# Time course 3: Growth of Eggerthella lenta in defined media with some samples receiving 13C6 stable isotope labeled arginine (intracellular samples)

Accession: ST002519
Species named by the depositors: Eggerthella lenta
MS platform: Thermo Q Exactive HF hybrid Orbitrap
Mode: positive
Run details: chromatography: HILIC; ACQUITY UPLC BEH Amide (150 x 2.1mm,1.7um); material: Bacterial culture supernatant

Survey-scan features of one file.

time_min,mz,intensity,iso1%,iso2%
7.69,214.056,4.4e4,-,-
7.70,90.055,2.1e5,-,-
7.70,576.845,2.6e4,-,-
7.71,158.964,2.7e5,-,-
7.71,362.926,2.5e5,-,-
7.71,64.016,2.0e5,-,-
7.71,430.914,1.8e5,-,-
7.71,73.076,1.4e5,-,-
7.71,208.181,7.8e4,-,-
7.71,566.889,7.1e4,-,-
7.71,220.167,3.5e4,-,-
7.71,634.877,3.0e4,-,-
7.71,69.045,2.9e4,-,-
7.71,352.898,2.7e4,-,-
7.72,294.939,1.7e5,-,-
7.72,372.882,8.4e4,-,-
7.72,218.153,7.5e4,-,-
7.72,440.870,6.1e4,-,-
7.72,250.178,5.6e4,-,-
7.72,197.168,5.6e4,-,-
7.72,198.196,5.0e4,-,-
7.72,158.035,4.7e4,-,-
7.72,165.064,4.2e4,-,-
7.72,379.917,3.9e4,-,-
7.72,508.858,3.8e4,-,-
7.72,218.920,2.7e4,-,-
7.72,300.905,2.6e4,-,-
7.72,215.150,2.6e4,-,-
7.72,185.115,2.6e4,-,-
7.73,95.049,2.3e5,8,-
7.73,60.045,2.0e5,-,-
7.73,304.894,1.9e5,-,-
7.73,216.923,8.1e4,-,-
7.73,306.895,5.8e4,-,-
7.73,214.138,5.2e4,-,-
7.73,151.096,2.8e4,-,-
7.73,232.919,2.6e4,-,-
7.75,120.081,2.2e5,11,-
7.75,231.111,1.7e5,-,-
7.75,243.943,1.0e5,-,-
7.75,231.130,5.2e4,-,-
7.75,195.123,4.4e4,-,-
7.75,184.889,3.8e4,-,-
7.75,230.085,3.7e4,-,-
7.75,117.066,2.8e4,-,-
7.75,345.898,2.7e4,-,-
7.76,215.081,9.7e4,-,-
7.76,294.866,3.2e4,-,-
7.76,100.077,2.8e4,-,-
7.77,70.065,2.9e5,-,-
7.77,107.967,1.2e5,-,-
7.77,196.187,5.2e4,-,-
7.77,100.078,3.0e4,-,-
7.78,95.049,2.2e5,9,-
7.78,196.152,5.9e4,-,-
7.79,162.907,4.5e4,-,-
7.80,214.046,4.9e4,-,-
7.80,80.948,4.6e4,-,-
7.80,73.089,2.8e4,-,-
7.80,112.095,2.8e4,-,-
7.81,215.105,7.6e4,-,-
7.81,196.156,7.6e4,-,-
7.81,159.026,4.9e4,-,-
7.81,78.042,4.8e4,-,-
7.81,241.228,3.6e4,-,-
7.82,101.107,1.6e5,-,-
7.82,214.064,1.4e5,-,-
7.82,214.139,6.7e4,-,-
7.82,119.086,6.1e4,-,-
7.82,168.920,5.8e4,-,-
7.82,214.204,5.6e4,-,-
7.82,213.972,5.3e4,-,-
7.82,214.211,4.9e4,-,-
7.82,209.092,3.6e4,-,-
7.82,161.026,3.1e4,-,-
7.82,72.937,3.0e4,-,-
7.82,82.945,2.6e4,-,-
7.82,384.838,2.6e4,-,-
7.82,87.094,2.5e4,-,-
7.83,60.045,2.5e5,-,-
7.83,88.076,2.0e5,-,-
7.83,104.071,1.4e5,-,-
7.83,196.180,1.3e5,-,-
7.83,83.060,1.2e5,-,-
7.83,209.946,5.8e4,-,-
7.83,584.358,4.8e4,-,-
7.84,198.177,2.5e5,-,-
7.84,214.119,9.9e4,-,-
7.84,213.967,4.1e4,-,-
7.84,218.212,2.8e4,-,-
7.84,125.006,2.8e4,-,-
7.84,154.044,2.7e4,-,-
7.85,196.152,6.5e4,-,-
7.85,196.184,5.7e4,-,-
7.85,158.019,5.7e4,-,-
7.85,540.331,4.3e4,-,-
7.85,277.910,3.8e4,-,-
7.85,215.074,2.8e4,-,-
7.86,214.112,2.1e5,-,-
7.86,196.119,6.3e4,-,-
7.86,238.908,4.6e4,-,-
7.86,158.035,4.3e4,-,-
7.86,212.212,3.3e4,-,-
7.86,382.838,2.8e4,-,-
7.87,214.147,3.0e5,-,-
7.87,100.112,1.8e5,-,-
7.87,236.906,4.1e4,-,-
7.87,288.196,3.8e4,-,-
7.87,140.126,3.3e4,-,-
7.87,217.082,2.8e4,-,-
7.88,70.065,2.4e5,-,-
7.88,102.128,2.2e5,-,-
7.88,216.075,6.5e4,-,-
7.88,196.219,6.1e4,-,-
7.88,140.996,6.0e4,-,-
7.91,274.274,2.7e4,-,-
7.92,60.045,2.9e5,-,-
7.92,214.030,2.4e5,-,-
7.92,95.049,2.3e5,-,-
7.92,92.037,1.7e5,-,-
7.92,193.930,4.7e4,-,-
7.92,195.123,3.9e4,-,-
7.92,198.160,2.8e4,-,-
7.93,196.161,2.3e5,-,-
7.93,88.076,2.1e5,-,-
7.93,64.016,1.0e5,-,-
7.93,197.168,9.7e4,-,-
7.93,98.071,8.9e4,-,-
7.93,241.228,3.6e4,-,-
7.93,355.877,3.1e4,-,-
7.93,135.102,2.8e4,-,-
7.93,188.129,2.6e4,-,-
7.94,158.035,4.5e4,-,-
7.95,239.106,3.9e4,-,-
7.95,215.150,3.4e4,-,-
7.96,214.033,3.1e5,-,-
7.96,95.049,2.4e5,10,-
7.96,158.024,1.5e5,-,-
7.96,216.081,1.1e5,-,-
7.96,233.122,5.7e4,-,-
7.96,198.196,5.6e4,-,-
7.96,201.976,3.0e4,-,-
7.97,142.123,4.5e4,-,-
7.97,200.074,4.2e4,-,-
7.98,106.050,3.5e4,-,-
7.99,214.149,2.5e5,-,-
7.99,196.121,5.7e4,-,-
7.99,208.170,3.1e4,-,-
7.99,142.962,2.7e4,-,-
8.00,92.037,1.7e5,-,-
8.00,196.183,6.6e4,-,-
8.00,119.085,5.2e4,-,-
8.00,214.210,3.4e4,-,-
8.00,196.943,2.6e4,-,-
8.01,214.039,5.0e4,-,-
8.01,132.077,4.9e4,-,-
8.01,213.968,3.8e4,-,-
8.01,368.885,2.7e4,-,-
8.02,213.207,9.0e4,-,-
8.02,214.977,8.3e4,-,-
8.02,220.170,4.4e4,-,-
8.02,179.064,3.3e4,-,-
8.02,225.205,2.9e4,-,-
8.02,157.019,2.7e4,-,-
8.06,196.180,1.4e5,-,-
8.06,78.042,4.9e4,-,-
8.07,198.177,2.5e5,-,-
8.07,111.092,2.0e5,-,-
8.07,150.058,1.3e5,-,-
8.07,97.969,1.2e5,-,-
8.07,133.079,3.4e4,-,-
8.07,96.081,2.7e4,-,-
8.08,214.126,7.6e4,-,-
8.09,214.146,3.1e5,-,-
8.10,196.156,8.2e4,-,-
8.10,215.077,4.3e4,-,-
8.12,159.027,4.6e4,-,-
8.12,209.092,4.2e4,-,-
8.12,128.082,3.2e4,-,-
8.12,196.145,3.0e4,-,-
8.13,60.045,3.2e5,-,-
8.13,198.177,2.4e5,-,-
8.13,70.065,2.1e5,-,-
8.13,88.076,1.8e5,-,-
8.13,214.060,1.1e5,-,-
8.13,215.081,9.5e4,-,-
8.13,139.050,5.1e4,-,-
8.13,225.206,3.7e4,-,-
8.13,536.166,2.9e4,-,-
8.14,214.067,2.3e5,17,-
8.14,234.956,4.2e4,-,-
8.14,145.955,3.2e4,-,-
8.15,196.166,3.2e5,-,-
8.15,198.181,1.4e5,-,-
8.15,129.102,9.2e4,-,-
8.15,584.860,3.0e4,-,-
8.15,210.185,2.8e4,-,-
8.15,80.050,2.8e4,-,-
8.16,73.089,2.8e4,-,-
8.17,106.050,3.3e4,-,-
